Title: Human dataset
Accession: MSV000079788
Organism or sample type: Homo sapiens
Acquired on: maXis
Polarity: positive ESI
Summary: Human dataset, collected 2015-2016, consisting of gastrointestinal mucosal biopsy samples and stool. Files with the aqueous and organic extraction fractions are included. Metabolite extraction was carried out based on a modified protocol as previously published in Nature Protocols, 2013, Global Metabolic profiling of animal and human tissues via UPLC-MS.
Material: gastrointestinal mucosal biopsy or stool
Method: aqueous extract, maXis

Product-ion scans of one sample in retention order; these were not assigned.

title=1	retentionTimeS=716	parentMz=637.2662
mz	INTENSITY
581.208	100
337.004	50
525.147	38
637.265	38
393.064	34
582.207	28
147.108	18
526.151	17
469.089	11
338.013	9
394.065	9
583.209	7
148.111	7
239.032	5
337.141	5
227.032	5
189.157	5
352.154	5
339.162	5
167.026	4
203.015	4
296.094	4
339.004	4
413.032	4
217.030	4
187.005	4
581.346	4
151.006	4
$$$$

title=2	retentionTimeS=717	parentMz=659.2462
mz	INTENSITY
659.247	100
264.253	15
339.160	13
337.154	13
169.988	12
198.988	12
475.235	11
639.270	11
282.272	11
583.218	9
296.814	9
591.094	9
581.204	9
377.221	8
337.147	8
338.001	8
188.007	8
252.258	8
271.087	8
376.902	8
394.080	8
160.988	8
208.079	8
351.230	8
193.080	7
247.094	7
333.261	7
345.217	7
$$$$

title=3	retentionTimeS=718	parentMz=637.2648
mz	INTENSITY
581.205	100
393.062	53
525.144	49
337.002	41
637.268	37
582.207	33
526.152	16
338.005	13
394.066	12
239.034	10
583.209	9
469.088	9
147.107	9
295.090	5
260.976	4
283.097	4
159.072	3
449.123	3
133.091	3
584.211	3
$$$$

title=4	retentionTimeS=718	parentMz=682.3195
mz	INTENSITY
637.263	100
581.207	50
582.208	42
337.005	30
638.261	27
526.152	21
394.062	18
525.144	17
393.060	15
583.217	15
469.080	13
338.002	12
261.033	11
680.329	11
357.172	9
491.538	9
293.072	9
294.097	9
245.052	9
331.980	8
339.183	8
682.314	8
287.228	8
581.327	8
395.052	8
351.219	8
421.180	8
147.110	7
$$$$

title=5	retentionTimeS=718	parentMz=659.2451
mz	INTENSITY
659.244	100
264.249	11
336.149	8
357.181	7
369.264	6
225.086	6
305.203	6
439.066	6
159.102	6
184.056	6
620.591	6
338.008	6
385.239	6
129.966	5
211.063	5
237.099	5
218.033	5
391.782	5
332.245	5
334.153	5
270.079	5
596.201	5
616.139	5
213.022	5
357.214	5
581.193	5
381.899	5
542.073	5
$$$$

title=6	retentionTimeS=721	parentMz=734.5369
mz	INTENSITY
184.066	100
185.069	15
124.993	6
364.205	3
593.501	3
$$$$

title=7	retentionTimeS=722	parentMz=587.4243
mz	INTENSITY
587.426	100
299.124	21
300.129	12
312.132	9
269.913	9
371.259	9
268.064	9
301.127	9
333.769	8
261.062	8
315.181	8
477.905	8
125.060	8
238.122	8
250.134	8
205.936	8
509.214	7
177.119	7
299.254	7
471.288	7
543.425	7
569.417	7
104.103	7
203.040	7
242.955	7
261.958	7
307.217	7
178.120	7
$$$$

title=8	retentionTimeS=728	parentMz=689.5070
mz	INTENSITY
689.508	100
497.228	7
94.981	7
176.130	6
109.099	6
371.218	6
591.130	6
450.861	6
371.276	6
386.875	6
433.147	5
138.051	5
184.074	5
282.282	5
344.887	5
410.802	5
191.131	5
475.288	5
162.097	5
251.065	5
478.321	5
534.041	5
172.115	5
264.264	5
336.168	5
209.105	4
444.708	4
485.754	4
$$$$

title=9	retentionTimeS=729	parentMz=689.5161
mz	INTENSITY
689.516	100
343.217	8
200.977	6
382.697	6
260.966	6
138.054	6
185.005	6
253.085	6
167.123	5
283.767	5
136.062	5
240.120	5
616.192	5
234.121	5
262.964	5
379.283	5
143.169	5
335.251	5
345.974	5
389.101	5
398.334	5
518.322	5
107.967	5
133.084	5
294.866	5
353.165	5
327.231	5
252.276	5
$$$$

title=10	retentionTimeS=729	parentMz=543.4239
mz	INTENSITY
543.424	100
208.009	8
441.219	7
261.017	7
205.189	7
214.943	7
271.015	7
102.090	7
345.800	6
301.158	6
385.705	6
211.146	6
540.189	6
239.160	6
175.145	6
281.245	6
284.303	6
432.827	6
205.938	6
303.984	6
223.071	6
274.923	6
418.864	6
169.067	5
179.142	5
200.003	5
183.147	5
185.081	5
$$$$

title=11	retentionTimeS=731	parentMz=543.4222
mz	INTENSITY
543.423	100
375.173	10
305.091	7
497.271	7
289.052	7
300.267	7
347.176	7
367.331	7
135.123	7
266.882	7
310.132	7
156.147	6
234.151	6
476.252	6
444.123	6
121.102	6
321.096	6
275.943	6
498.274	5
134.099	5
219.198	5
361.008	5
167.069	5
294.266	5
301.143	5
264.258	5
424.091	5
466.336	5
$$$$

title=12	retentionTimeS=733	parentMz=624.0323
mz	INTENSITY
622.030	100
540.004	13
477.987	6
558.014	6
393.969	4
475.993	3
$$$$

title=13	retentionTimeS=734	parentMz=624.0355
mz	INTENSITY
622.033	100
540.010	15
477.990	6
558.021	5
455.989	4
475.995	3
331.955	3
$$$$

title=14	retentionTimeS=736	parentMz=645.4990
mz	INTENSITY
645.502	100
264.277	7
233.098	6
509.454	6
247.076	6
261.951	6
404.989	5
341.656	5
407.951	5
320.988	5
131.992	5
344.974	5
158.966	5
253.108	5
319.007	5
426.000	5
212.147	5
212.987	5
188.016	5
363.296	5
487.215	5
406.951	5
415.144	5
365.013	5
211.022	4
624.082	4
233.164	4
310.218	4
$$$$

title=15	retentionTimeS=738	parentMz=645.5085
mz	INTENSITY
645.507	100
184.086	11
476.227	7
95.092	6
597.140	6
175.147	6
273.128	6
552.274	5
156.992	5
292.980	5
191.185	5
305.016	5
299.202	5
360.263	5
384.970	5
459.706	5
209.051	5
363.200	5
200.034	5
209.002	5
421.104	5
518.120	5
253.118	5
441.759	5
502.324	5
418.018	5
196.091	4
344.908	4
$$$$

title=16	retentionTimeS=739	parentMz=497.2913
mz	INTENSITY
497.284	100
169.032	70
113.004	36
441.231	35
184.081	33
156.971	24
342.326	24
369.314	22
351.228	21
97.888	21
193.073	21
300.989	21
315.965	20
442.228	20
339.302	19
351.057	19
455.167	19
147.123	18
189.015	18
221.033	18
252.932	18
437.188	18
215.915	18
375.060	18
145.164	18
322.058	18
154.005	17
232.916	17
$$$$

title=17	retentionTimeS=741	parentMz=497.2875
mz	INTENSITY
497.286	100
441.228	55
495.262	38
156.968	33
465.244	32
112.999	24
212.994	24
342.306	19
169.035	17
213.037	17
97.123	16
114.004	15
339.303	15
97.065	14
190.978	14
158.967	14
113.020	13
287.057	13
466.243	13
135.083	13
153.004	13
464.229	13
468.963	13
214.910	13
293.730	13
232.927	12
256.263	12
284.866	12
$$$$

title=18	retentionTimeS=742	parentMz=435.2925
mz	INTENSITY
169.029	100
113.001	94
170.034	10
94.991	6
171.035	5
327.818	5
139.018	5
303.133	5
319.163	5
114.003	5
118.987	4
168.960	4
236.081	4
184.055	4
391.288	4
137.140	4
137.926	4
149.024	4
174.995	4
307.314	4
135.120	4
222.071	4
109.099	4
123.121	4
254.096	4
433.275	4
165.969	4
215.074	4
$$$$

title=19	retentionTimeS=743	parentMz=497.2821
mz	INTENSITY
497.282	100
156.967	15
465.249	15
495.252	15
184.077	14
212.999	11
367.330	11
169.025	10
341.308	9
221.234	9
264.840	9
442.231	9
339.198	9
441.215	9
314.746	8
466.239	8
113.004	8
203.113	8
287.136	8
163.004	7
185.076	7
233.100	7
292.911	7
407.392	7
444.259	7
453.261	7
253.279	7
281.095	7
$$$$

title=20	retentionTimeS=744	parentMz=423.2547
mz	INTENSITY
170.997	100
189.007	99
174.990	91
158.997	81
184.988	79
185.012	79
160.990	67
173.013	56
199.004	54
187.007	53
341.201	53
176.986	52
132.995	47
237.115	44
377.218	43
199.028	43
113.002	42
181.054	40
359.212	40
152.995	40
118.979	39
138.984	39
191.002	37
169.029	36
205.021	35
167.036	34
395.234	31
171.034	31
$$$$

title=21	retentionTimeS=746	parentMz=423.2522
mz	INTENSITY
189.004	100
158.995	76
173.011	63
185.011	63
174.991	57
170.995	55
177.007	53
199.003	37
341.197	37
213.044	34
167.037	33
176.986	31
361.203	30
183.050	30
156.982	27
184.989	27
191.001	25
195.068	25
145.016	24
181.057	24
118.981	23
185.991	23
229.051	23
172.989	22
187.024	22
199.027	22
155.011	21
187.001	21
$$$$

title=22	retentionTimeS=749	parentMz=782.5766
mz	INTENSITY
184.076	100
599.507	12
146.984	12
497.279	7
575.513	7
782.582	6
389.315	5
780.577	5
264.268	5
723.497	5
62.913	4
504.367	4
577.530	4
601.528	4
288.953	4
133.100	3
175.139	3
597.487	3
158.969	3
378.346	3
579.526	3
359.069	3
724.511	3
$$$$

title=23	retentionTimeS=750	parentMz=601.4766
mz	INTENSITY
601.477	100
301.150	13
460.661	12
217.097	8
243.174	8
533.695	8
137.059	7
305.239	7
430.184	7
514.023	7
391.051	7
155.019	6
406.391	6
323.286	6
440.081	6
169.049	6
220.045	6
356.958	6
496.252	6
350.189	6
412.792	6
234.161	6
267.277	6
296.913	6
339.122	6
416.950	6
459.289	6
504.366	6
$$$$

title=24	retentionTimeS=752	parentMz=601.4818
mz	INTENSITY
601.478	100
341.313	19
306.308	16
231.966	15
307.109	15
166.178	15
432.275	14
301.150	13
319.227	13
568.425	13
265.187	13
224.179	13
558.037	12
157.101	12
177.131	12
199.943	12
304.256	12
545.505	12
159.126	12
352.289	12
445.148	12
183.936	11
219.184	11
369.252	11
436.181	11
177.094	11
276.207	11
329.111	11
$$$$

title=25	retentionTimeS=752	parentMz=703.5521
mz	INTENSITY
703.548	100
184.076	32
338.199	23
340.300	14
314.281	10
198.039	9
505.862	9
356.304	9
184.024	8
185.036	8
327.181	8
297.028	8
297.289	8
172.121	8
186.072	8
506.501	8
340.207	8
264.272	7
225.049	7
364.270	7
337.184	7
107.092	7
320.030	7
158.963	7
173.962	7
351.269	7
381.063	7
392.994	7
$$$$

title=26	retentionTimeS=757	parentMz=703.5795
mz	INTENSITY
184.085	100
703.581	68
125.007	10
341.220	9
340.317	9
250.269	8
264.285	8
338.215	8
185.086	8
339.312	7
393.238	7
268.276	7
252.113	7
563.551	6
183.927	6
125.080	5
153.947	5
337.191	5
366.243	5
163.158	5
285.200	5
262.266	5
371.217	5
129.976	5
111.124	5
323.019	5
597.629	5
186.098	5
$$$$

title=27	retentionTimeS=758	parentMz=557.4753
mz	INTENSITY
557.472	100
149.148	10
553.178	9
173.006	9
254.978	9
251.136	9
277.976	9
344.855	9
251.952	8
293.117	8
509.228	8
137.108	8
184.092	8
109.111	7
223.085	7
419.360	7
115.975	7
287.212	7
133.981	7
281.093	7
386.296	7
505.400	7
555.312	7
293.161	7
240.990	7
371.275	7
405.081	7
219.198	7
$$$$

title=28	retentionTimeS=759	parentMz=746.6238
mz	INTENSITY
184.085	100
605.584	37
606.592	11
185.089	10
267.287	10
603.578	8
607.592	7
125.007	7
339.303	7
265.266	7
109.110	6
111.128	6
383.204	6
406.374	6
191.143	5
371.842	5
710.108	5
166.180	5
283.019	5
271.230	5
149.980	5
337.305	5
463.242	5
605.656	5
204.105	5
155.019	5
322.998	5
313.292	5
$$$$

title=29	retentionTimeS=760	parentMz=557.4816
mz	INTENSITY
557.480	100
443.242	7
504.228	7
284.243	7
224.008	6
321.276	6
218.928	6
270.950	6
433.300	6
433.387	6
485.282	6
177.009	6
231.919	6
129.085	6
328.186	6
452.167	6
149.069	6
194.043	6
280.112	6
212.069	5
275.966	5
361.226	5
213.095	5
258.965	5
432.213	5
479.350	5
158.990	5
183.020	5
$$$$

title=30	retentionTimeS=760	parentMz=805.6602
mz	INTENSITY
805.658	100
184.087	31
300.177	16
185.089	14
475.312	11
188.046	11
146.996	11
749.541	10
280.282	10
285.229	10
240.945	9
342.340	9
126.980	9
276.861	9
411.377	9
133.100	9
301.181	9
499.223	9
804.061	9
409.263	9
284.843	9
473.177	9
349.297	9
478.371	9
325.028	8
445.169	8
284.042	8
299.160	8
$$$$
